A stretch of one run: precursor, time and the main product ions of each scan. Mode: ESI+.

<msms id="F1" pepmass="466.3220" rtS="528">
<mz>70.068 84.084 160.070 206.061 223.140 240.174 292.187 306.188 343.027 351.241 368.033 369.261 385.143 466.318</mz>
<intensity>1 5 1 1 2 2 1 1 2 3 2 3 1 100</intensity>
</msms>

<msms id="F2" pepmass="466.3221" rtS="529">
<mz>84.081 223.148 240.178 267.170 302.728 307.261 307.675 308.289 320.016 343.040 345.032 351.246 368.033 369.266</mz>
<intensity>73 25 40 25 13 13 13 13 20 20 33 100 20 91</intensity>
</msms>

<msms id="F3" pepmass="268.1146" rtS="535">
<mz>59.050 136.066 196.973 223.984 250.998 251.992</mz>
<intensity>13 47 13 100 20 7</intensity>
</msms>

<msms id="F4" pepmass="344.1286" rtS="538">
<mz>57.071 88.042 89.063 98.985 133.089 175.001 252.132 327.089 344.128</mz>
<intensity>3 11 10 100 5 12 3 20 6</intensity>
</msms>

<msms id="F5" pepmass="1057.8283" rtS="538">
<mz>128.080 154.855 173.024 212.842 217.874 224.108 243.781 264.073 272.820 285.960 291.241 295.956 314.666 1057.838</mz>
<intensity>39 39 39 39 39 39 39 39 39 39 39 39 39 100</intensity>
</msms>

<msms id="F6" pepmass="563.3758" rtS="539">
<mz>80.926 84.940 86.983 88.979 90.104 140.145 156.082 184.044 186.861 188.986 211.050 397.961 466.005 563.382</mz>
<intensity>11 11 11 11 11 11 22 11 11 11 11 17 17 100</intensity>
</msms>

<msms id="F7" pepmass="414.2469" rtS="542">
<mz>46.067 70.066 71.066 84.049 112.021 114.064 116.075 136.066 234.106 246.099 248.081 264.119 265.109 277.232</mz>
<intensity>32 100 25 25 16 16 16 48 32 25 41 55 25 32</intensity>
</msms>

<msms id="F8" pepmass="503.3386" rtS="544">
<mz>100.078 107.107 109.056 112.054 117.122 117.898 118.079 118.928 127.011 128.144 228.181 354.083 375.237 503.336</mz>
<intensity>9 6 6 6 6 6 6 6 6 6 11 9 14 100</intensity>
</msms>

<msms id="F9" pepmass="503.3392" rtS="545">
<mz>100.079 102.059 109.888 123.054 134.048 135.122 136.973 142.945 147.120 169.106 209.093 354.081 375.234 503.343</mz>
<intensity>11 3 3 3 3 3 3 3 3 8 3 7 8 100</intensity>
</msms>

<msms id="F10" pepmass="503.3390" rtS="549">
<mz>58.067 100.078 117.106 169.102 228.181 281.058 290.180 298.156 343.215 354.081 357.232 375.242 444.264 503.336</mz>
<intensity>1 6 1 6 3 1 2 1 1 1 1 10 1 100</intensity>
</msms>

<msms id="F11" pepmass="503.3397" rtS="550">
<mz>58.067 84.085 100.078 117.104 169.102 228.183 290.180 315.217 343.210 354.068 357.222 375.242 423.195 503.337</mz>
<intensity>1 1 7 1 3 5 1 1 1 1 2 11 1 100</intensity>
</msms>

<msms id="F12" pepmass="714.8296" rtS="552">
<mz>70.069 129.104 138.173 138.914 164.011 170.030 181.996 184.071 184.775 224.936 234.226 251.136 255.857 260.119</mz>
<intensity>100 39 39 39 39 61 39 39 39 39 39 39 39 39</intensity>
</msms>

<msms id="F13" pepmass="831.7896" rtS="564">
<mz>146.917 149.989 155.919 201.117 221.089 281.069 314.118 355.078 403.778 429.116 501.386 503.141 813.819 831.798</mz>
<intensity>4 4 4 4 6 6 6 11 6 6 6 6 6 100</intensity>
</msms>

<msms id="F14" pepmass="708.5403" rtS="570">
<mz>46.066 89.061 495.284 551.349 586.053 607.416 648.892 663.490 708.534</mz>
<intensity>6 4 7 7 4 30 4 100 23</intensity>
</msms>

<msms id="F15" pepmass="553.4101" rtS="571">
<mz>134.982 149.042 152.995 157.088 161.105 212.832 214.984 221.091 232.976 234.177 313.190 387.751 473.211 553.410</mz>
<intensity>7 7 7 11 7 7 7 7 7 7 58 11 11 100</intensity>
</msms>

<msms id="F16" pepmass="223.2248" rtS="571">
<mz>46.028 56.054 88.026 99.979 121.031 123.902 129.932 134.032 149.025 167.161 194.117 196.807 210.181 223.222</mz>
<intensity>5 10 100 10 10 10 10 30 24 10 10 10 10 34</intensity>
</msms>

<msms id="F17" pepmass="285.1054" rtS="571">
<mz>111.076 112.074 118.881 120.113 121.016 122.976 136.827 184.046 211.083 223.984 239.073 241.074 253.082 268.108</mz>
<intensity>25 25 25 25 25 25 50 50 50 50 50 100 100 100</intensity>
</msms>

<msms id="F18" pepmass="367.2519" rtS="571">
<mz>46.067 84.085 163.064 165.102 176.152 190.095 229.144 230.134 244.167 262.170 308.208 341.979 342.208 349.234</mz>
<intensity>12 12 12 12 100 18 12 12 74 12 12 12 12 12</intensity>
</msms>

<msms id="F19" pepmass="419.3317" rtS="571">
<mz>57.073 64.087 71.085 85.102 92.938 103.018 119.008 127.157 136.055 148.062 149.025 167.040 240.246 273.181</mz>
<intensity>22 22 56 56 22 11 11 11 11 11 100 22 22 22</intensity>
</msms>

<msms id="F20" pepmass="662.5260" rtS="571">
<mz>112.121 136.062 193.001 194.952 199.224 208.130 209.819 213.078 214.181 229.857 231.133 238.989 305.812 662.524</mz>
<intensity>25 25 12 12 12 12 12 12 12 12 12 12 25 100</intensity>
</msms>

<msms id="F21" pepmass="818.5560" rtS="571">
<mz>78.093 110.074 156.081 190.892 216.925 219.262 221.840 234.844 296.825 297.055 297.957 635.962 688.334 785.796</mz>
<intensity>35 35 100 18 18 35 18 18 18 18 18 35 35 35</intensity>
</msms>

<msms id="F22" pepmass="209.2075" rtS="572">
<mz>75.897 107.017 133.098 138.097 138.884 139.111 141.975 153.140 167.979 179.136 189.890 192.147 193.185 194.159</mz>
<intensity>50 50 50 50 43 43 43 100 50 50 50 100 50 100</intensity>
</msms>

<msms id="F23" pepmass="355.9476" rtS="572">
<mz>47.915 64.928 82.041 88.941 111.106 125.042 136.973 162.958 180.081 260.945 287.911 314.921 342.937 343.929</mz>
<intensity>16 16 16 16 16 16 16 16 16 31 100 31 47 31</intensity>
</msms>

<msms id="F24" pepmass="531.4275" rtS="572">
<mz>57.070 71.091 73.032 80.911 105.001 167.873 175.947 219.042 224.842 231.805 252.807 284.828 286.915 291.160</mz>
<intensity>50 50 100 50 100 50 50 50 50 50 50 50 50 50</intensity>
</msms>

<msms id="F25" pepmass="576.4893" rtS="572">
<mz>40.041 63.091 71.088 85.103 105.003 111.122 138.896 145.068 189.799 274.879 276.889 283.265 306.683 310.827</mz>
<intensity>100 100 100 100 100 100 100 100 100 100 100 100 100 100</intensity>
</msms>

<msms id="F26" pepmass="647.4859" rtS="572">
<mz>77.925 82.044 121.976 169.825 198.881 233.754 260.015 313.957 369.315 403.254 408.310 427.741 582.568 647.480</mz>
<intensity>11 5 5 5 5 5 5 5 5 5 5 5 11 100</intensity>
</msms>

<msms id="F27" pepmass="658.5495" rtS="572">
<mz>57.072 204.877 219.279 232.813 240.809 244.295 260.845 327.708 369.675 371.999 398.698 428.454 497.405 647.501</mz>
<intensity>25 25 25 25 25 25 25 25 25 25 25 25 100 100</intensity>
</msms>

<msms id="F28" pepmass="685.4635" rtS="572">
<mz>98.892 169.959 186.887 192.059 207.015 222.094 246.170 261.836 292.003 296.949 356.091 430.102 443.359 685.455</mz>
<intensity>12 25 12 12 12 12 12 12 12 12 25 25 25 100</intensity>
</msms>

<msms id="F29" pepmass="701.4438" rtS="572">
<mz>57.045 110.999 187.234 202.907 208.981 215.221 222.064 324.930 325.769 347.247 355.063 358.812 685.473 701.435</mz>
<intensity>50 50 50 50 50 50 50 50 50 50 50 50 100 100</intensity>
</msms>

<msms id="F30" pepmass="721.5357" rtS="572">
<mz>169.190 170.159 174.052 178.841 179.130 180.032 183.030 184.008 220.123 220.858 288.190 306.378 507.723 701.438</mz>
<intensity>50 50 50 50 50 50 50 50 50 50 100 100 100 100</intensity>
</msms>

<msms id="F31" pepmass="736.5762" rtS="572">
<mz>74.099 142.847 162.984 167.138 168.898 169.033 175.906 181.203 188.190 196.991 197.877 208.248 423.739 607.417</mz>
<intensity>100 33 33 33 33 33 33 33 33 33 33 33 67 67</intensity>
</msms>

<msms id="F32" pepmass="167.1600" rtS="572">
<mz>40.054 51.911 65.972 81.044 84.998 90.929 94.038 97.066 109.084 111.058 121.044 122.066 123.096 143.892</mz>
<intensity>50 50 50 50 100 50 50 50 50 50 50 100 100 50</intensity>
</msms>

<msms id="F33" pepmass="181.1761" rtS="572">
<mz>43.030 54.986 56.971 71.953 80.055 82.053 83.092 84.089 96.998 98.977 124.118 135.101 166.158 181.177</mz>
<intensity>3 15 3 12 3 3 3 3 9 100 6 6 6 12</intensity>
</msms>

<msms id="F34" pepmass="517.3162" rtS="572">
<mz>40.026 54.035 55.039 92.947 98.980 172.183 190.898 229.029 292.161 308.194 386.095 420.918 422.008 517.322</mz>
<intensity>25 25 25 25 75 25 25 25 50 25 25 25 25 100</intensity>
</msms>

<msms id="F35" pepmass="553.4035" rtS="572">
<mz>74.082 96.033 103.069 131.042 131.993 140.091 145.912 149.169 175.122 234.098 274.933 277.872 287.939 297.148</mz>
<intensity>50 50 50 50 50 50 50 50 100 50 50 50 50 50</intensity>
</msms>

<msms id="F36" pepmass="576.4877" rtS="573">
<mz>54.981 100.033 105.001 145.060 156.051 168.006 195.243 195.772 200.086 204.069 205.931 223.903 266.971 553.427</mz>
<intensity>50 50 100 50 50 50 50 50 50 50 50 50 50 100</intensity>
</msms>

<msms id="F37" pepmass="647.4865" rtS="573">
<mz>51.081 69.964 78.891 100.114 103.081 120.960 180.110 200.000 235.991 251.856 261.736 272.977 290.729 647.480</mz>
<intensity>5 5 5 5 5 5 5 5 5 5 5 5 5 100</intensity>
</msms>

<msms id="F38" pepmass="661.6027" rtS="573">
<mz>48.957 68.032 71.878 72.073 104.906 147.108 164.049 190.179 203.947 214.075 256.780 261.970 338.025 647.497</mz>
<intensity>14 14 14 14 14 14 14 14 14 14 14 14 27 100</intensity>
</msms>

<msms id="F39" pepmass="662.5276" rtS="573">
<mz>70.952 108.141 113.914 133.111 136.065 171.934 186.063 191.966 209.207 264.819 269.260 526.643 608.761 662.528</mz>
<intensity>33 33 33 33 33 33 33 33 33 33 33 67 67 100</intensity>
</msms>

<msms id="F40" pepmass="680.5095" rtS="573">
<mz>495.273 551.347 607.420 662.608 663.487</mz>
<intensity>9 14 36 6 100</intensity>
</msms>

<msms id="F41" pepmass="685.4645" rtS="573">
<mz>52.901 147.149 149.030 154.996 312.382 410.010 429.108 430.119 495.282 547.289 551.353 607.420 625.860 663.484</mz>
<intensity>13 13 13 13 26 26 26 26 39 26 26 51 26 100</intensity>
</msms>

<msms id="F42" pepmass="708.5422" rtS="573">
<mz>46.070 156.068 172.938 180.806 221.089 235.170 238.125 251.114 253.013 538.532 551.366 607.413 663.473 685.455</mz>
<intensity>6 3 3 3 3 3 3 3 3 6 6 55 100 10</intensity>
</msms>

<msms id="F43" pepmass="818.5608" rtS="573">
<mz>156.079 169.975 183.170 275.791 278.189 278.831 282.771 306.907 309.742 309.995 384.302 607.437 663.469 708.517</mz>
<intensity>37 7 7 7 7 7 7 7 7 7 15 22 100 15</intensity>
</msms>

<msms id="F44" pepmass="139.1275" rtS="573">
<mz>43.021 44.051 50.080 51.935 53.042 56.966 83.066 93.048 96.074 109.083 117.112 121.044 123.093 139.131</mz>
<intensity>50 43 43 43 43 100 50 50 50 50 50 50 100 100</intensity>
</msms>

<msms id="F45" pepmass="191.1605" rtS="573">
<mz>44.050 56.966 58.067 59.052 91.974 93.066 108.908 117.060 118.056 132.080 133.099 134.095 145.109 148.114</mz>
<intensity>13 13 13 39 13 13 88 13 13 26 13 13 13 100</intensity>
</msms>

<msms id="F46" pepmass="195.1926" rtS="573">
<mz>45.034 68.053 69.884 73.006 79.049 82.036 102.111 107.061 109.086 109.959 111.083 111.964 179.158 195.194</mz>
<intensity>40 20 20 20 20 20 20 20 20 20 20 20 40 100</intensity>
</msms>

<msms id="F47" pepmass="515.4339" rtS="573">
<mz>55.021 62.966 89.009 115.024 131.931 140.847 143.019 148.016 161.035 167.045 196.098 245.930 248.240 283.220</mz>
<intensity>33 33 33 33 33 33 100 33 33 33 33 33 33 33</intensity>
</msms>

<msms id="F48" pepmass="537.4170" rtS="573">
<mz>88.995 143.019 145.176 147.064 224.073 281.062 281.307 282.069 299.312 342.029 383.212 416.059 504.125 537.417</mz>
<intensity>2 5 2 2 5 7 5 7 7 5 5 9 7 100</intensity>
</msms>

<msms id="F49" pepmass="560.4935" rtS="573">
<mz>43.914 46.066 105.063 116.096 119.120 119.918 127.054 143.017 160.918 162.949 179.004 214.237 482.813 537.414</mz>
<intensity>11 45 11 23 11 11 11 11 11 23 11 23 23 100</intensity>
</msms>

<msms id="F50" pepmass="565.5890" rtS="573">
<mz>121.964 143.012 161.830 180.942 221.817 236.181 250.787 259.793 281.140 281.296 285.763 296.963 299.305 505.581</mz>
<intensity>50 50 50 50 50 50 50 50 50 50 50 50 50 100</intensity>
</msms>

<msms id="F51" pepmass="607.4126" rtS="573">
<mz>79.903 121.990 138.892 149.083 151.890 166.853 180.836 185.958 206.817 208.039 208.191 371.119 572.900 607.406</mz>
<intensity>100 100 50 50 50 50 50 50 50 50 50 100 100 100</intensity>
</msms>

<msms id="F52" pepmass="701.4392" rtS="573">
<mz>166.967 182.980 184.852 220.943 222.230 236.942 254.094 260.065 270.199 281.277 340.245 478.841 538.675 635.020</mz>
<intensity>100 50 50 50 50 50 50 50 50 50 100 100 100 100</intensity>
</msms>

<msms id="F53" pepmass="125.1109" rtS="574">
<mz>42.034 53.039 55.042 56.053 57.080 59.970 69.047 80.055 81.045 83.061 95.065 109.078 110.087 125.113</mz>
<intensity>100 25 25 25 25 25 100 50 50 50 50 100 75 50</intensity>
</msms>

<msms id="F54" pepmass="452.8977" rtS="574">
<mz>113.854 119.916 123.057 137.897 152.950 156.172 171.087 180.108 195.104 203.091 338.891 356.133 356.892 445.290</mz>
<intensity>25 25 25 25 25 25 25 25 25 25 100 50 75 50</intensity>
</msms>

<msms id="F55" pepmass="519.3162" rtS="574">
<mz>116.084 145.815 147.835 148.982 156.088 157.150 273.950 300.831 315.143 460.814 466.770 484.123 496.490 519.318</mz>
<intensity>18 9 9 9 9 9 18 18 18 18 18 18 18 100</intensity>
</msms>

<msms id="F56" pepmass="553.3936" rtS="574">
<mz>160.841 163.183 167.125 169.909 175.111 180.226 193.247 223.091 284.174 313.200 355.081 380.255 390.856 492.031</mz>
<intensity>50 50 50 50 50 50 50 100 100 100 100 100 100 100</intensity>
</msms>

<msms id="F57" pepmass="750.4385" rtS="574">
<mz>85.994 255.914 350.688 376.657 390.865 400.411 407.807 409.267 417.275 418.464 418.996 419.673 419.776 709.407</mz>
<intensity>30 30 30 15 15 15 15 15 15 15 15 15 15 100</intensity>
</msms>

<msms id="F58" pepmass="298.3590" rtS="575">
<mz>77.084 81.071 87.046 102.053 105.039 107.053 126.092 136.065 166.100 174.106 178.106 193.114 239.119 262.161</mz>
<intensity>10 19 19 10 10 10 19 56 29 19 19 100 86 19</intensity>
</msms>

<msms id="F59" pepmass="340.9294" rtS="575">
<mz>46.067 109.033 109.918 110.061 112.053 116.077 116.903 123.056 152.063 167.092 218.150 223.980 251.007 263.961</mz>
<intensity>100 5 5 5 5 5 5 5 5 11 11 16 11 11</intensity>
</msms>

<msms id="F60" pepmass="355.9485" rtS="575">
<mz>64.930 111.080 116.864 242.933 260.945 266.085 284.987 287.908 309.992 314.926 315.909 332.938 342.923 343.920</mz>
<intensity>17 7 3 17 7 7 7 100 7 13 20 7 48 33</intensity>
</msms>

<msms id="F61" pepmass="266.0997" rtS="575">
<mz>57.065 59.050 66.954 69.035 72.063 74.035 78.987 83.911 100.076 102.086 115.079 117.074 128.079 136.066</mz>
<intensity>20 40 20 20 20 20 40 20 100 40 40 40 40 60</intensity>
</msms>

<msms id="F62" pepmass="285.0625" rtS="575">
<mz>43.018 44.910 46.069 55.012 64.005 73.027 93.073 97.054 98.062 101.982 239.054 250.996 253.084 268.108</mz>
<intensity>67 33 33 33 33 33 33 33 33 33 67 100 67 67</intensity>
</msms>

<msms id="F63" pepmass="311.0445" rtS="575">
<mz>46.069 57.073 68.982 79.986 83.055 85.048 100.079 107.093 113.047 114.046 126.058 180.070 223.984 251.988</mz>
<intensity>25 25 25 25 25 25 25 25 25 25 25 75 100 50</intensity>
</msms>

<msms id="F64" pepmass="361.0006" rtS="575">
<mz>57.071 99.076 100.998 112.097 122.065 123.067 130.069 136.080 137.114 140.092 240.974 311.203 315.140 342.853</mz>
<intensity>50 50 50 50 50 50 100 50 50 50 100 100 100 100</intensity>
</msms>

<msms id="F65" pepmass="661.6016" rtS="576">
<mz>89.063 134.889 135.023 144.958 149.040 175.879 184.157 195.100 196.074 198.010 203.943 233.942 240.296 661.605</mz>
<intensity>21 10 10 10 10 10 10 10 10 10 10 10 10 100</intensity>
</msms>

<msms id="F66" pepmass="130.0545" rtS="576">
<mz>41.040 42.038 43.018 44.014 44.963 45.073 55.057 56.052 57.072 70.067 71.052 77.039 84.081 103.055</mz>
<intensity>44 6 6 9 3 3 12 43 9 30 6 6 100 9</intensity>
</msms>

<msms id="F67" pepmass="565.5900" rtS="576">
<mz>84.990 151.099 156.049 157.931 159.156 166.795 281.298 299.317 311.114 327.358 427.970 547.817 547.991 565.590</mz>
<intensity>50 26 26 26 26 26 76 100 50 76 50 50 50 76</intensity>
</msms>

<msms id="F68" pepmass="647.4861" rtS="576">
<mz>149.818 165.125 183.991 344.692 351.317 375.310 417.131 441.312 526.687 569.815 611.805 629.947 645.524 647.485</mz>
<intensity>1 1 1 2 2 2 2 3 2 2 2 2 2 100</intensity>
</msms>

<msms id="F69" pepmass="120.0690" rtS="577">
<mz>41.040 43.004 56.051 57.035 58.067 59.074 65.037 74.063 77.039 89.073 91.055 92.050 102.094 103.063</mz>
<intensity>3 3 100 14 32 17 10 14 7 7 7 7 29 7</intensity>
</msms>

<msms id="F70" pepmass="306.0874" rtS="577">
<mz>74.011 76.041 84.044 95.063 113.038 114.005 122.055 130.054 131.050 184.076 186.028 214.019 243.051 248.010</mz>
<intensity>67 67 67 67 33 100 33 100 67 100 100 67 67 67</intensity>
</msms>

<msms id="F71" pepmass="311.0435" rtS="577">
<mz>46.067 57.072 78.019 100.079 108.092 110.062 128.074 149.111 156.086 164.024 181.070 223.984 251.007 251.996</mz>
<intensity>31 31 21 31 10 10 21 21 21 31 21 100 41 21</intensity>
</msms>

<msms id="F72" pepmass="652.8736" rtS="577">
<mz>137.920 141.139 156.015 163.050 164.939 190.124 199.065 243.820 245.260 460.892 538.867 556.857 562.919 572.832</mz>
<intensity>25 25 25 25 50 25 25 25 25 75 50 75 100 50</intensity>
</msms>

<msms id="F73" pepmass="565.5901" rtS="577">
<mz>98.987 166.205 170.158 173.154 182.991 186.869 253.847 281.303 299.317 309.332 310.329 327.356 532.911 535.978</mz>
<intensity>50 26 26 26 26 26 50 76 76 50 50 100 50 50</intensity>
</msms>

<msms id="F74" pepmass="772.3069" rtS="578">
<mz>155.979 208.173 212.023 221.095 281.058 295.113 369.139 450.044 485.890 502.051 553.645 589.921 736.796 761.758</mz>
<intensity>40 21 40 79 40 79 100 40 40 40 40 40 40 40</intensity>
</msms>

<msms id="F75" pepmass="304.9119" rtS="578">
<mz>76.906 83.068 95.064 110.074 150.058 156.079 185.077 200.086 226.110 232.121 242.101 244.113 259.130 270.095</mz>
<intensity>30 30 46 76 100 46 46 46 61 46 46 46 46 46</intensity>
</msms>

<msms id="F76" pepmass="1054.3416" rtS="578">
<mz>119.146 262.325 306.301 318.344 322.922 355.084 372.321 429.108 466.667 492.676 503.125 518.025 552.538 1054.351</mz>
<intensity>17 17 17 17 17 26 17 34 17 17 17 17 17 100</intensity>
</msms>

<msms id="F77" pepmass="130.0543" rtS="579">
<mz>41.039 42.034 43.031 44.018 50.961 56.050 60.043 70.066 74.101 77.041 82.074 84.084 85.029 103.053</mz>
<intensity>56 14 14 14 14 42 14 56 14 14 14 100 14 14</intensity>
</msms>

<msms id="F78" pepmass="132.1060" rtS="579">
<mz>41.039 43.055 44.052 45.038 49.929 54.053 54.918 56.049 58.068 62.930 68.051 69.073 79.058 86.100</mz>
<intensity>47 19 83 6 6 6 6 13 13 100 26 19 13 32</intensity>
</msms>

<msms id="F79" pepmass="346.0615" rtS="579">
<mz>44.033 57.073 77.000 89.951 90.076 90.894 93.070 95.027 96.043 98.985 135.076 174.995 176.994 315.227</mz>
<intensity>3 6 3 3 3 3 3 3 3 100 6 6 6 6</intensity>
</msms>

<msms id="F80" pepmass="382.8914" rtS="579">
<mz>76.988 84.034 88.076 90.068 94.077 98.987 103.122 129.163 137.139 142.176 183.096 191.053 274.078 364.885</mz>
<intensity>50 50 50 50 50 50 50 50 50 50 100 100 100 100</intensity>
</msms>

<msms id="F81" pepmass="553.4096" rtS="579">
<mz>50.909 95.914 148.845 151.025 155.186 176.114 178.151 179.034 183.092 186.076 188.079 305.873 313.194 553.410</mz>
<intensity>50 50 25 25 25 25 25 25 25 25 25 50 50 100</intensity>
</msms>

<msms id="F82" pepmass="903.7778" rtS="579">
<mz>127.125 198.766 271.860 274.034 281.114 282.107 284.032 288.755 403.809 456.327 603.560 659.369 669.112 682.689</mz>
<intensity>67 67 33 33 33 33 33 33 33 67 100 67 67 67</intensity>
</msms>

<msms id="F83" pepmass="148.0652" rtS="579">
<mz>41.039 43.020 56.050 57.057 64.927 67.054 70.064 81.038 84.047 85.088 92.052 105.060 106.906 119.053</mz>
<intensity>10 3 21 3 5 3 3 3 100 25 3 3 19 3</intensity>
</msms>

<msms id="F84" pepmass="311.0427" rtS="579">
<mz>57.073 69.071 78.022 84.047 113.094 128.074 133.104 134.035 177.059 180.070 209.145 223.982 251.000 251.992</mz>
<intensity>24 16 24 16 16 32 16 16 16 16 16 100 24 16</intensity>
</msms>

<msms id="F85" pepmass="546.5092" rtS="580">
<mz>147.041 152.117 155.197 160.111 181.905 194.121 205.231 207.980 286.774 296.764 412.911 467.144 510.871 546.505</mz>
<intensity>15 15 15 15 15 15 15 15 30 30 30 30 30 100</intensity>
</msms>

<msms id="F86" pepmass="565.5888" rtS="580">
<mz>153.023 170.184 171.124 171.952 174.843 281.300 282.289 299.319 310.331 327.359 453.509 457.652 479.071 548.001</mz>
<intensity>67 33 33 33 33 100 67 100 67 67 67 67 67 67</intensity>
</msms>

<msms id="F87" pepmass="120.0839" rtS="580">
<mz>41.047 42.032 52.021 56.052 57.035 58.067 59.076 65.040 74.061 77.044 97.945 100.981 102.095 103.061</mz>
<intensity>4 4 7 100 19 11 7 7 62 11 7 7 11 11</intensity>
</msms>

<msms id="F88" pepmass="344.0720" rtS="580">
<mz>65.005 74.037 77.018 88.043 89.067 98.987 133.091 143.098 170.149 175.001 181.127 197.050 229.814 327.092</mz>
<intensity>5 5 5 5 7 100 5 5 5 11 5 5 5 15</intensity>
</msms>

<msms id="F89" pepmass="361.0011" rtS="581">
<mz>98.984 128.076 129.945 130.961 133.062 138.942 144.059 144.977 146.058 150.049 157.079 159.087 193.959 228.283</mz>
<intensity>100 50 50 50 50 50 50 50 50 50 50 50 100 100</intensity>
</msms>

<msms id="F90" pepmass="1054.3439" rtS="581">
<mz>50.987 182.169 197.030 240.926 272.767 288.056 355.102 460.787 531.922 581.730 663.432 713.842 802.764 1054.356</mz>
<intensity>33 33 33 33 33 33 33 33 33 33 33 33 33 100</intensity>
</msms>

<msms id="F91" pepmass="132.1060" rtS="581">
<mz>41.040 42.034 42.905 43.056 44.051 45.032 56.051 57.059 62.930 68.051 69.071 79.054 86.098 90.063</mz>
<intensity>47 7 4 18 100 7 11 11 89 23 32 7 35 7</intensity>
</msms>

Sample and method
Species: Homo sapiens
Instrument: ABI Sciex 6600 TripleTOF
Study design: Untargeted metabolomics of MCF-7 breast cancer cells comparing control cells with YEATS4 knockdown cells. The study tests how this histone crotonylation reader affects fatty acid metabolism. Pooled QC samples were also run.
This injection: material: breast cancer cells; genotype: YEATS4 knockdown; strain: MCF-7; sample source: MCF-7 cell; chromatography: Reversed phase; ACQUITY UPLC BEH Amide (100 x 2.1mm,1.7um)
Dataset: Untargeted metabolomic profile in control and YEATS4 knockdown MCF-7 cells
Repository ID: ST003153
